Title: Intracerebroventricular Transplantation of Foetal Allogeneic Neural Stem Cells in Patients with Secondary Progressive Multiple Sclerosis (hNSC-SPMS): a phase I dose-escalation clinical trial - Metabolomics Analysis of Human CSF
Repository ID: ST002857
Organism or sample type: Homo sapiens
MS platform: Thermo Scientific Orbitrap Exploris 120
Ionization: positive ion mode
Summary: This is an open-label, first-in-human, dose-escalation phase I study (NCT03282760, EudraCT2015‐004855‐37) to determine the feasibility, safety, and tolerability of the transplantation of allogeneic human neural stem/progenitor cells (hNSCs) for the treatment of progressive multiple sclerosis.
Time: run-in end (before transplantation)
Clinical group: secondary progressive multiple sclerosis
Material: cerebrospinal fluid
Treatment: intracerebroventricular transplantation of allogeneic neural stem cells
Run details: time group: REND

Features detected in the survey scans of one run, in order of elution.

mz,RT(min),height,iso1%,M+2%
375.2119,2.14,6.7e5,-,-
206.1306,2.14,5.0e5,-,-
294.2429,2.14,3.2e5,19,-
443.1993,2.14,2.4e5,-,-
109.0650,2.14,2.0e5,-,-
291.2044,2.14,1.9e5,-,-
511.1868,2.14,1.2e5,-,-
199.1805,2.14,1.1e5,-,-
110.5188,2.14,9.1e4,-,-
90.0084,2.14,8.6e4,-,-
696.1148,2.14,6.7e4,-,-
89.0084,2.14,6.5e4,-,-
382.2952,2.14,5.7e4,-,-
319.1880,2.14,4.8e4,-,-
91.5047,2.14,4.6e4,-,-
113.0711,2.14,8.4e5,-,-
83.0605,2.14,6.0e5,-,-
239.2118,2.14,5.7e5,-,-
87.0918,2.14,3.0e5,-,-
241.0742,2.14,2.7e5,-,-
182.1539,2.14,2.6e5,-,-
209.1536,2.14,2.4e5,-,-
170.1539,2.14,1.6e5,-,-
258.2792,2.14,1.5e5,-,-
410.2596,2.14,1.5e5,-,-
404.2772,2.14,1.5e5,-,-
276.2321,2.14,1.3e5,-,-
151.0754,2.14,8.4e4,-,-
212.1644,2.14,6.9e4,-,-
283.1906,2.14,6.0e4,-,-
251.1260,2.14,5.8e4,-,-
69.0447,2.14,5.2e4,-,-
391.3328,2.14,4.9e4,-,-
304.2999,2.15,8.5e5,18,-
299.1041,2.15,8.3e5,-,-
415.2117,2.15,4.6e5,-,-
321.0860,2.15,4.2e5,-,-
931.2258,2.15,2.6e5,-,-
336.2510,2.15,2.1e5,20,-
339.1415,2.15,2.0e5,-,-
